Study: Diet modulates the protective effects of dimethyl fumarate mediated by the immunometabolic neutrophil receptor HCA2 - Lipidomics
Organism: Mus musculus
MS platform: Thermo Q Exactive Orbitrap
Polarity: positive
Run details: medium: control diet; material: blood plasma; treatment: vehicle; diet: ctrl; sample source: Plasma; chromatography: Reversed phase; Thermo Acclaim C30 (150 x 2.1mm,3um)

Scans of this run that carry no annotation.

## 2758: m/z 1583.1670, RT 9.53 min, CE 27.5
+++ (> 50 %): 184.074
+ (≤ 15 %): 146.982, 185.078, 274.248, 320.660, 427.027, 592.531, 647.506, 716.529, 1230.115

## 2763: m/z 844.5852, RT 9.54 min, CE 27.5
+++ (> 50 %): 184.074
+ (≤ 15 %): 86.097, 91.949, 139.098, 146.982, 183.911, 185.078, 310.020, 381.275, 653.221

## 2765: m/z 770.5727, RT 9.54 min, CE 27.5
+++ (> 50 %): 184.074
++ (15–50 %): 91.953, 601.521
+ (≤ 15 %): 59.067, 72.081, 86.097, 89.885, 94.089, 170.059, 278.754

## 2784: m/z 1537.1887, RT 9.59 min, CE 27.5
+++ (> 50 %): 184.074
+ (≤ 15 %): 125.000, 198.090, 753.615, 784.587

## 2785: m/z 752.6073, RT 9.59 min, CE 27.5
+++ (> 50 %): 184.074
+ (≤ 15 %): 86.097, 91.952, 125.000

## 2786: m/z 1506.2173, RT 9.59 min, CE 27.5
+++ (> 50 %): 184.074
+ (≤ 15 %): 125.000, 185.077, 198.089, 753.617

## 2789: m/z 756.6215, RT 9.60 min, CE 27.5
+++ (> 50 %): 184.074
++ (15–50 %): 185.078, 186.078
+ (≤ 15 %): 60.081, 86.097, 87.100, 91.952, 125.000, 187.082

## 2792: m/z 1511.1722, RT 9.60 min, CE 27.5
+++ (> 50 %): 184.074
+ (≤ 15 %): 104.107, 125.000, 185.077, 198.090, 753.614, 758.574

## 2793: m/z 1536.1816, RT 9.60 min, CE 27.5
+++ (> 50 %): 184.074
+ (≤ 15 %): 125.000, 185.078, 198.089, 784.581

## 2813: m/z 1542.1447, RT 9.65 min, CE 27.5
+++ (> 50 %): 184.074
+ (≤ 15 %): 125.000, 185.077, 198.089, 758.573, 759.567, 785.583

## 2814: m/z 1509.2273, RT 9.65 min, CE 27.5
+++ (> 50 %): 184.074
++ (15–50 %): 185.078
+ (≤ 15 %): 125.000, 186.078, 198.091, 703.620, 754.610, 755.622, 756.633, 770.984

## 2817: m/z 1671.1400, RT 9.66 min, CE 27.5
+++ (> 50 %): 184.074
+ (≤ 15 %): 125.000, 784.590

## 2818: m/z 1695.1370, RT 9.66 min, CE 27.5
+++ (> 50 %): 184.074
+ (≤ 15 %): 125.000, 146.982, 601.521, 623.502, 624.505, 747.492, 748.499, 806.567, 808.587

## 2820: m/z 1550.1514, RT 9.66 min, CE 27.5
+++ (> 50 %): 184.074
+ (≤ 15 %): 125.000, 185.077, 198.090, 766.585, 784.592, 785.601

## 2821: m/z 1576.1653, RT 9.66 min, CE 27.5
+++ (> 50 %): 184.074
+ (≤ 15 %): 125.000, 185.077, 198.090, 715.887, 762.520, 792.588, 858.915, 1216.088, 1507.517

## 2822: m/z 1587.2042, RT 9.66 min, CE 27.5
+++ (> 50 %): 184.074
+ (≤ 15 %): 125.000, 162.709, 217.335, 411.885, 420.948, 632.043, 632.146, 673.339, 753.620

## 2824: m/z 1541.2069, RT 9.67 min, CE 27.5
+++ (> 50 %): 184.074
++ (15–50 %): 185.078
+ (≤ 15 %): 125.000, 186.078, 198.090, 391.971, 729.485, 776.364, 786.587, 1388.772

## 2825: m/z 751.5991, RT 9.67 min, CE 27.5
+++ (> 50 %): 184.074
+ (≤ 15 %): 86.097, 91.948, 91.954, 385.273, 386.279, 387.280

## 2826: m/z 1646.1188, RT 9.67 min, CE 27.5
+++ (> 50 %): 184.074
+ (≤ 15 %): 117.146, 125.000, 143.611, 185.077, 186.079, 189.195, 302.749, 378.675, 1171.122

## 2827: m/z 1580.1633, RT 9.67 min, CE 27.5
+++ (> 50 %): 184.074
+ (≤ 15 %): 125.000, 185.077, 204.756, 249.342, 270.671, 277.307, 295.572, 305.786, 1154.333

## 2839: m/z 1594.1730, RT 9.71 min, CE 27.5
+++ (> 50 %): 184.074
+ (≤ 15 %): 125.000, 185.077, 198.089, 784.590, 810.601

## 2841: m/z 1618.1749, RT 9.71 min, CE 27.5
+++ (> 50 %): 184.074
+ (≤ 15 %): 125.000, 146.982, 185.077, 198.090, 808.592, 810.606

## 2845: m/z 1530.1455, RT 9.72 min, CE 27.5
+++ (> 50 %): 184.074
+ (≤ 15 %): 125.000, 188.730, 198.089, 723.891, 746.558, 784.580

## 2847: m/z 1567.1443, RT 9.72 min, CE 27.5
+++ (> 50 %): 184.074
+ (≤ 15 %): 125.000, 185.077, 186.079, 198.090, 784.595, 816.452, 844.166

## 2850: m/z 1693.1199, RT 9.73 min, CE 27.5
+++ (> 50 %): 623.502, 747.496
++ (15–50 %): 146.982, 184.074, 601.520, 806.570
+ (≤ 15 %): 212.930, 260.671, 323.333, 581.258

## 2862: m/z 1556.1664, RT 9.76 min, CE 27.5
+++ (> 50 %): 184.074
+ (≤ 15 %): 125.000, 146.982, 184.098, 198.089, 736.714, 772.586, 784.586, 1063.630, 1289.314

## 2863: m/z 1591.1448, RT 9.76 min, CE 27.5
+++ (> 50 %): 184.074, 623.503
++ (15–50 %): 146.982, 624.506, 747.495, 748.505, 806.576
+ (≤ 15 %): 601.524, 602.525, 807.571

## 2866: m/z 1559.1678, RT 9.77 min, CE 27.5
+++ (> 50 %): 184.074
++ (15–50 %): 623.503
+ (≤ 15 %): 146.982, 185.077, 570.553, 592.532, 716.530, 747.497, 775.598, 806.572

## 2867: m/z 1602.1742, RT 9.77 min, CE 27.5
+++ (> 50 %): 184.074
++ (15–50 %): 146.982, 623.503, 635.505
+ (≤ 15 %): 721.220, 747.501, 806.570, 818.570, 922.588, 1541.584

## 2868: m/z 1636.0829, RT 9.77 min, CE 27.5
+++ (> 50 %): 184.074, 385.275
++ (15–50 %): 146.982, 364.263
+ (≤ 15 %): 131.086, 188.482, 293.805, 331.816, 341.036, 925.552

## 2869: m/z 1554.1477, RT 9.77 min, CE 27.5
+++ (> 50 %): 184.074
+ (≤ 15 %): 115.716, 125.000, 125.157, 146.982, 185.077, 527.831, 608.495, 623.507, 1412.478

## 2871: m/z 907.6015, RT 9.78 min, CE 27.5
+++ (> 50 %): 91.949, 286.991
++ (15–50 %): 91.955
+ (≤ 15 %): 63.989, 68.080, 162.066, 232.192, 234.929, 387.247, 478.178

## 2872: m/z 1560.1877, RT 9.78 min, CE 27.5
+++ (> 50 %): 184.074
++ (15–50 %): 146.982, 623.504
+ (≤ 15 %): 185.077, 592.533, 593.537, 624.508, 748.508, 775.604, 806.576

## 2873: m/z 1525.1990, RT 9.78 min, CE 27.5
+++ (> 50 %): 184.074
+ (≤ 15 %): 125.000, 140.269, 200.691, 517.326, 569.460, 698.480, 785.984, 788.036, 1319.651

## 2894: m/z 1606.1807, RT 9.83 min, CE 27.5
+++ (> 50 %): 184.074
+ (≤ 15 %): 125.000, 146.982, 154.319, 183.159, 185.077, 198.089, 233.269, 623.506, 810.594

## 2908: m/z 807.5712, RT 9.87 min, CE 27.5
+++ (> 50 %): 184.074
+ (≤ 15 %): 86.097, 125.000, 146.982, 602.520, 624.506, 748.497

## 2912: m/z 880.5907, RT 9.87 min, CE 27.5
+++ (> 50 %): 91.948, 91.953
++ (15–50 %): 202.181, 432.222

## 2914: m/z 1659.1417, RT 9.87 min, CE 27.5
+++ (> 50 %): 184.074
+ (≤ 15 %): 146.981, 266.871, 282.503, 623.503, 660.081, 964.987, 1034.565, 1398.285, 1517.179

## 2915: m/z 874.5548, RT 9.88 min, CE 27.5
+++ (> 50 %): 146.982, 623.503
++ (15–50 %): 86.097, 601.522, 747.499, 806.572
+ (≤ 15 %): 91.948, 91.954, 313.274, 584.757

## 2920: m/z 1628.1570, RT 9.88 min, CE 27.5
+++ (> 50 %): 146.982, 184.074, 635.511, 649.521
++ (15–50 %): 432.383, 623.503, 747.495, 759.502, 767.199, 779.443

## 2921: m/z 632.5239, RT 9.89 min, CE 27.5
+++ (> 50 %): 91.952
+ (≤ 15 %): 59.260, 73.161, 129.645, 150.237, 173.656, 258.520, 261.792

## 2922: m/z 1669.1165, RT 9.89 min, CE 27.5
+++ (> 50 %): 623.502
++ (15–50 %): 146.982, 184.074, 747.503, 806.568, 1519.104
+ (≤ 15 %): 163.564, 333.076, 639.564, 1037.436

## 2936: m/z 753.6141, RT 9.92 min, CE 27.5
+++ (> 50 %): 184.074
+ (≤ 15 %): 86.097

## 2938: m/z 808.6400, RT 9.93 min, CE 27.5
+++ (> 50 %): 184.074
+ (≤ 15 %): 60.081, 86.097, 125.000, 146.982, 185.078

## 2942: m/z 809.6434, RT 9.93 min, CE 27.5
+++ (> 50 %): 184.074
+ (≤ 15 %): 86.097, 125.000, 185.077, 186.079

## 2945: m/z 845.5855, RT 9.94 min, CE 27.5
+++ (> 50 %): 184.074
+ (≤ 15 %): 86.097, 91.951, 146.982, 155.011, 185.078, 341.306, 661.518, 662.524, 786.509

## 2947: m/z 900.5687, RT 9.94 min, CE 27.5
+++ (> 50 %): 146.982, 649.518
++ (15–50 %): 86.097, 91.948, 91.954, 184.074, 627.535, 635.502, 773.507
+ (≤ 15 %): 832.571

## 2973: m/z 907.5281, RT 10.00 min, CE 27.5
+++ (> 50 %): 286.991
++ (15–50 %): 907.527
+ (≤ 15 %): 89.060, 91.949, 100.102, 167.131, 305.001, 354.048

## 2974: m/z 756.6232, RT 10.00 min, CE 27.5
+++ (> 50 %): 184.074
++ (15–50 %): 185.078, 186.078
+ (≤ 15 %): 86.097, 91.953, 146.982, 479.057, 573.482, 595.789, 654.985

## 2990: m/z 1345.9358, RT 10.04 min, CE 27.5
+++ (> 50 %): 495.267, 496.270, 551.330, 552.334, 553.337, 608.397, 609.399
++ (15–50 %): 497.274, 607.393, 664.459

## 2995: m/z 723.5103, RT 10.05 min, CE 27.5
+++ (> 50 %): 495.268, 551.330
++ (15–50 %): 439.204, 607.393
+ (≤ 15 %): 55.029, 57.070, 59.060, 60.055, 383.140, 663.456

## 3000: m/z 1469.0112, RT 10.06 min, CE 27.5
+++ (> 50 %): 146.982, 623.501
++ (15–50 %): 184.074, 601.521, 747.487, 806.561
+ (≤ 15 %): 350.212, 621.481, 1060.913, 1376.917

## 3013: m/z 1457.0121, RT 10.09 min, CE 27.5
+++ (> 50 %): 146.982, 184.074, 611.502, 735.497
++ (15–50 %): 589.521, 794.575
+ (≤ 15 %): 465.240, 611.596, 732.504, 733.492

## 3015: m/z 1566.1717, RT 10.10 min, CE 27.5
+++ (> 50 %): 184.074
++ (15–50 %): 611.502
+ (≤ 15 %): 125.000, 146.982, 198.090, 589.521, 612.509, 731.504, 735.497, 794.574

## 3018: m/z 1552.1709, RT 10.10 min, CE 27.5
+++ (> 50 %): 184.074
+ (≤ 15 %): 146.982, 501.084, 597.492, 611.505, 721.487, 735.499, 768.600, 794.570, 1521.002

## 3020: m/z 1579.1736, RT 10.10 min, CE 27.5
+++ (> 50 %): 184.074
+ (≤ 15 %): 146.982, 185.077, 611.508, 612.506, 623.503, 624.506, 736.503, 747.498, 794.571

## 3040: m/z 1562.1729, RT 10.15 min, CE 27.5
+++ (> 50 %): 184.074
++ (15–50 %): 611.502, 731.502
+ (≤ 15 %): 146.982, 198.089, 589.520, 607.509, 735.494, 790.575, 794.581

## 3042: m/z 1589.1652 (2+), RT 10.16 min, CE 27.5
+++ (> 50 %): 611.502, 735.495, 757.516, 758.519, 794.568, 795.589, 816.596
++ (15–50 %): 633.528, 736.505, 817.602

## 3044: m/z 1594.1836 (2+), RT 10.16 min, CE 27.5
+++ (> 50 %): 611.506, 731.498, 735.497, 784.594, 790.573, 794.581, 810.603, 2793.903
++ (15–50 %): 736.517, 2058.077

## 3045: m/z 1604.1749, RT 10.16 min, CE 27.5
+++ (> 50 %): 184.074
++ (15–50 %): 146.982
+ (≤ 15 %): 125.000, 198.090, 589.525, 611.510, 649.521, 735.497, 773.513, 794.579

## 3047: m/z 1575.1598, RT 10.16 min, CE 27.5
+++ (> 50 %): 146.982, 184.074
++ (15–50 %): 589.524, 607.512, 611.506, 721.100, 731.493, 795.578, 1420.917, 1529.542

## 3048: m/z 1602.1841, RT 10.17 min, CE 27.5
+++ (> 50 %): 184.074
++ (15–50 %): 146.982, 757.518
+ (≤ 15 %): 611.505, 623.502, 649.513, 715.812, 731.511, 785.849, 942.653

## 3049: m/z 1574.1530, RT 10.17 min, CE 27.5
+++ (> 50 %): 146.982, 184.074
++ (15–50 %): 607.512, 611.509, 612.511, 623.508, 731.503
+ (≤ 15 %): 629.813, 649.517, 732.497

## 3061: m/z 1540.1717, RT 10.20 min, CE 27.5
+++ (> 50 %): 184.074
+ (≤ 15 %): 125.000, 146.982, 185.077, 198.091, 261.139, 757.514, 772.583, 904.163, 1462.638

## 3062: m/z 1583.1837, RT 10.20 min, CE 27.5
+++ (> 50 %): 184.074
+ (≤ 15 %): 125.000, 146.982, 185.077, 198.091, 611.507, 649.531, 794.565, 816.600, 1376.996

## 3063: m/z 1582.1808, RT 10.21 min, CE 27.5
+++ (> 50 %): 184.074
+ (≤ 15 %): 125.000, 146.982, 185.077, 198.089, 611.505, 649.523, 673.508, 757.521, 973.396

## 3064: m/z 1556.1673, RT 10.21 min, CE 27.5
+++ (> 50 %): 184.074
+ (≤ 15 %): 123.673, 125.000, 146.982, 167.567, 185.077, 188.256, 611.505, 1006.054, 1185.689

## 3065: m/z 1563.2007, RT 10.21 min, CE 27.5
+++ (> 50 %): 184.074
+ (≤ 15 %): 146.982, 185.077, 531.785, 611.505, 731.504, 732.509, 735.494, 794.572, 795.584

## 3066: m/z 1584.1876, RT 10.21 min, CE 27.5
+++ (> 50 %): 184.074
+ (≤ 15 %): 146.982, 185.077, 198.089, 611.510, 633.531, 716.317, 731.504, 735.499, 1386.381

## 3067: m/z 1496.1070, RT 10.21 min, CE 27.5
+++ (> 50 %): 184.074
+ (≤ 15 %): 130.004, 133.164, 167.103, 834.126, 1413.035

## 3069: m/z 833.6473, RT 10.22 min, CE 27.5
+++ (> 50 %): 146.982, 184.074, 650.522
++ (15–50 %): 86.097
+ (≤ 15 %): 91.949, 147.986, 162.956, 628.541, 649.519, 774.511

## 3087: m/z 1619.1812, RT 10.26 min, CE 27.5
+++ (> 50 %): 184.074
+ (≤ 15 %): 125.000, 146.982, 185.077, 198.090, 673.521, 674.525, 797.500, 835.599

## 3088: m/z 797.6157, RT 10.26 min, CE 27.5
+++ (> 50 %): 184.074
++ (15–50 %): 185.078
+ (≤ 15 %): 60.081, 86.097, 91.952, 104.107, 125.000, 146.982, 186.078, 187.082

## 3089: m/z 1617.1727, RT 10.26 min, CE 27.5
+++ (> 50 %): 184.074
++ (15–50 %): 146.982, 673.523
+ (≤ 15 %): 185.077, 337.316, 502.774, 562.535, 567.229, 674.525, 1415.853

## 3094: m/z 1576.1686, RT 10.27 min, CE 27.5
+++ (> 50 %): 184.074
+ (≤ 15 %): 145.294, 146.982, 150.803, 151.138, 194.330, 226.451, 272.884, 754.990, 1544.638

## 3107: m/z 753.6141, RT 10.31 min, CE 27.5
+++ (> 50 %): 184.074
+ (≤ 15 %): 86.097, 91.950, 125.000, 146.982, 570.524, 694.513

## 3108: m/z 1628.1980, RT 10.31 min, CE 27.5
+++ (> 50 %): 184.074
+ (≤ 15 %): 125.000, 146.982, 198.089, 589.522, 611.502, 673.518, 794.593, 797.513, 856.588

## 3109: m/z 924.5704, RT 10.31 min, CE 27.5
+++ (> 50 %): 673.519
++ (15–50 %): 86.097, 91.951, 146.982, 797.513
+ (≤ 15 %): 145.111, 469.275, 513.240, 651.541, 856.588

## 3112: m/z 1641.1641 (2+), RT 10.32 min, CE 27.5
+++ (> 50 %): 673.520, 797.510, 856.585
++ (15–50 %): 674.521, 756.553, 798.513, 857.587
+ (≤ 15 %): 573.487, 623.507, 697.482

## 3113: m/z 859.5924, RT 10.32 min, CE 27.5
+++ (> 50 %): 146.982, 676.529
++ (15–50 %): 86.097, 91.949, 184.074, 674.521, 675.524
+ (≤ 15 %): 91.956, 654.546, 800.514

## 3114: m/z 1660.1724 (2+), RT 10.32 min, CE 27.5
+++ (> 50 %): 673.519, 797.512, 856.587
++ (15–50 %): 674.524, 798.520, 857.584
+ (≤ 15 %): 611.503, 651.537, 675.528, 735.497

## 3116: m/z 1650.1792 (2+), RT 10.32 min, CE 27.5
+++ (> 50 %): 673.519, 797.513, 856.584
++ (15–50 %): 633.526, 674.526, 757.517, 798.518, 816.593, 857.593
+ (≤ 15 %): 675.536

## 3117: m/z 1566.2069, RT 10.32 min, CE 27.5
+++ (> 50 %): 184.074
+ (≤ 15 %): 125.000, 167.724, 184.098, 185.077, 273.617, 507.175, 834.599, 1124.468, 1432.755

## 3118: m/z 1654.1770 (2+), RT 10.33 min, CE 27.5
+++ (> 50 %): 673.519, 797.513, 856.587
++ (15–50 %): 674.520, 798.518, 820.595, 857.590
+ (≤ 15 %): 651.532, 834.606, 2882.329

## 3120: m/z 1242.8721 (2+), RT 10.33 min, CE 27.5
+++ (> 50 %): 673.519, 797.515
++ (15–50 %): 611.504, 674.528, 735.501, 856.586
+ (≤ 15 %): 794.568, 798.522, 857.596, 1976.670

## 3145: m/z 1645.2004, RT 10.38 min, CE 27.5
+++ (> 50 %): 184.074
+ (≤ 15 %): 125.000, 146.983, 185.077, 573.490, 673.525, 756.559, 810.603, 834.613, 835.615

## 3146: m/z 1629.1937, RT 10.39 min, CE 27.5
+++ (> 50 %): 184.074
++ (15–50 %): 673.521
+ (≤ 15 %): 146.982, 185.078, 198.090, 611.506, 674.524, 797.512, 798.521, 856.591

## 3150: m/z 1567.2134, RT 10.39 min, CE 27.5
+++ (> 50 %): 184.074
+ (≤ 15 %): 125.000, 146.982, 185.076, 198.089, 350.708, 461.941, 649.516

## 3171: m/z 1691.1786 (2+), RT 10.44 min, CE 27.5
+++ (> 50 %): 673.519, 674.523, 797.512
++ (15–50 %): 798.515, 856.586, 857.588
+ (≤ 15 %): 513.241, 651.536, 652.543, 674.636

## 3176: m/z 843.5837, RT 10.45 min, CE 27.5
+++ (> 50 %): 91.951
++ (15–50 %): 86.097, 146.982
+ (≤ 15 %): 192.088, 207.875, 249.841, 473.328, 805.961

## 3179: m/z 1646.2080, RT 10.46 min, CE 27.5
+++ (> 50 %): 184.074
+ (≤ 15 %): 125.000, 146.982, 185.077, 198.089, 219.837, 618.359, 673.520, 674.530, 1518.127

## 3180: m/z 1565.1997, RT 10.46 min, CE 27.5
+++ (> 50 %): 184.074
+ (≤ 15 %): 125.000, 146.982, 444.932, 486.001, 570.525, 599.505, 673.522, 723.491, 1309.669

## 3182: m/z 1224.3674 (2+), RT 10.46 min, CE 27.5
+++ (> 50 %): 673.518, 674.522
++ (15–50 %): 573.488, 697.477, 756.554, 757.565, 797.513, 798.520, 856.583, 857.594

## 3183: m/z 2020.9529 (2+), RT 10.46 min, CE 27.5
+++ (> 50 %): 673.520, 797.509, 856.591
++ (15–50 %): 599.504, 674.518, 723.493, 756.556, 782.570, 798.518, 857.592

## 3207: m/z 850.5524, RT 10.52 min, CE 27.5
+++ (> 50 %): 146.982, 599.505
++ (15–50 %): 86.097, 91.951, 184.074, 577.522, 723.497, 782.578
+ (≤ 15 %): 222.013, 527.689

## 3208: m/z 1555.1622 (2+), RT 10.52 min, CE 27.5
+++ (> 50 %): 599.507, 723.499, 782.565
++ (15–50 %): 600.506, 724.500, 756.556, 783.570, 944.016, 1935.457, 2754.543

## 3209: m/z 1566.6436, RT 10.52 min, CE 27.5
+++ (> 50 %): 146.982, 184.074
++ (15–50 %): 577.522, 599.502, 673.520, 723.497, 782.575
+ (≤ 15 %): 600.510, 756.561, 797.519

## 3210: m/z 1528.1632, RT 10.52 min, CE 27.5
+++ (> 50 %): 184.074
+ (≤ 15 %): 125.001, 146.982, 146.993, 198.089, 561.076, 573.632, 577.521, 599.500, 760.573

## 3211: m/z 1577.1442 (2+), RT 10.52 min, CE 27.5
+++ (> 50 %): 599.503, 723.495, 782.569
++ (15–50 %): 577.523, 600.506, 724.502, 783.570, 784.572
+ (≤ 15 %): 1537.969, 2315.431

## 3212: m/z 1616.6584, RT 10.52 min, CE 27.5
+++ (> 50 %): 146.982, 599.502, 673.519
++ (15–50 %): 577.520, 674.527, 723.495, 782.571, 797.512, 856.592
+ (≤ 15 %): 184.074

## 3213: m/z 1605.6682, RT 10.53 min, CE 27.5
+++ (> 50 %): 184.074
++ (15–50 %): 146.981, 599.502, 673.513, 782.571
+ (≤ 15 %): 474.267, 577.521, 600.506, 1397.879, 1601.790

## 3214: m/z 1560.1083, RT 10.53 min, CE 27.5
+++ (> 50 %): 184.074
+ (≤ 15 %): 125.000, 146.982, 185.078, 577.525, 739.495, 782.573, 782.999, 822.595, 1228.333

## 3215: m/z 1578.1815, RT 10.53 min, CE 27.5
+++ (> 50 %): 184.074
++ (15–50 %): 146.982, 577.521, 599.504, 600.512, 782.568, 783.568
+ (≤ 15 %): 578.525, 682.237, 723.497

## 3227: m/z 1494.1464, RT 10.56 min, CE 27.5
+++ (> 50 %): 184.074
+ (≤ 15 %): 125.000, 198.090, 734.571, 760.587

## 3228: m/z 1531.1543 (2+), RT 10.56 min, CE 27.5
+++ (> 50 %): 599.503, 723.497, 782.569, 783.573
++ (15–50 %): 504.347, 577.521, 600.507, 724.498, 760.588, 761.588

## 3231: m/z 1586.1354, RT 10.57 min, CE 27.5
+++ (> 50 %): 184.074
+ (≤ 15 %): 125.000, 146.982, 185.077, 577.522, 600.518, 761.595, 1106.865

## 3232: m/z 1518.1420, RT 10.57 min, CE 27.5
+++ (> 50 %): 184.074
+ (≤ 15 %): 125.001, 146.982, 198.090, 599.504, 600.511, 723.494, 724.495, 760.584, 782.566

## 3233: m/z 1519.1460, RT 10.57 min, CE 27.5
+++ (> 50 %): 184.074
+ (≤ 15 %): 125.000, 146.983, 185.077, 198.089, 599.508, 600.501, 723.493, 760.589, 782.566

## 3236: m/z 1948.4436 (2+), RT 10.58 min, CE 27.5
+++ (> 50 %): 599.504, 723.496, 782.570
++ (15–50 %): 600.507, 724.500, 783.576
+ (≤ 15 %): 577.523, 649.521, 760.588, 832.584

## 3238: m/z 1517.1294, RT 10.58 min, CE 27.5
+++ (> 50 %): 146.982, 184.074
++ (15–50 %): 573.489, 574.490, 599.505, 600.508, 697.481, 723.494, 782.567, 783.569

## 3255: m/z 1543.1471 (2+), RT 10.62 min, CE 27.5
+++ (> 50 %): 599.503, 723.496, 782.569, 783.572
++ (15–50 %): 577.521, 600.506, 724.499
+ (≤ 15 %): 578.525, 784.575, 1543.143

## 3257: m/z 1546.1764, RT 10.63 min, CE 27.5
+++ (> 50 %): 184.074
+ (≤ 15 %): 125.000, 146.982, 198.090, 760.588, 786.601

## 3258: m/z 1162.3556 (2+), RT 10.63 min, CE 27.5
+++ (> 50 %): 599.503, 723.496, 782.570
++ (15–50 %): 577.521, 600.506, 724.499, 783.572
+ (≤ 15 %): 198.090, 467.254, 578.523

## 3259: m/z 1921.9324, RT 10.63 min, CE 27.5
+++ (> 50 %): 146.982, 599.503, 723.497, 782.568
++ (15–50 %): 184.074, 577.521
+ (≤ 15 %): 198.089, 600.507, 724.503, 783.577

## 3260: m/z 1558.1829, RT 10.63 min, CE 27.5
+++ (> 50 %): 184.074
+ (≤ 15 %): 125.000, 146.982, 162.956, 185.077, 198.089, 577.520, 599.504, 723.497, 739.478

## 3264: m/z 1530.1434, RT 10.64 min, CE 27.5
+++ (> 50 %): 184.074
++ (15–50 %): 146.982, 599.506
+ (≤ 15 %): 577.517, 723.490, 756.558, 782.560, 783.570, 946.014, 1184.332

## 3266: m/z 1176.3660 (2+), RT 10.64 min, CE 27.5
+++ (> 50 %): 599.502, 600.506, 625.518, 723.494, 782.570, 783.567
++ (15–50 %): 577.519, 626.522, 724.498, 808.580

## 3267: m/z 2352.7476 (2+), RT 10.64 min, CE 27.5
+++ (> 50 %): 599.502, 723.498, 782.567
++ (15–50 %): 577.526, 600.508, 724.505, 783.570, 808.591
+ (≤ 15 %): 749.506, 4532.907
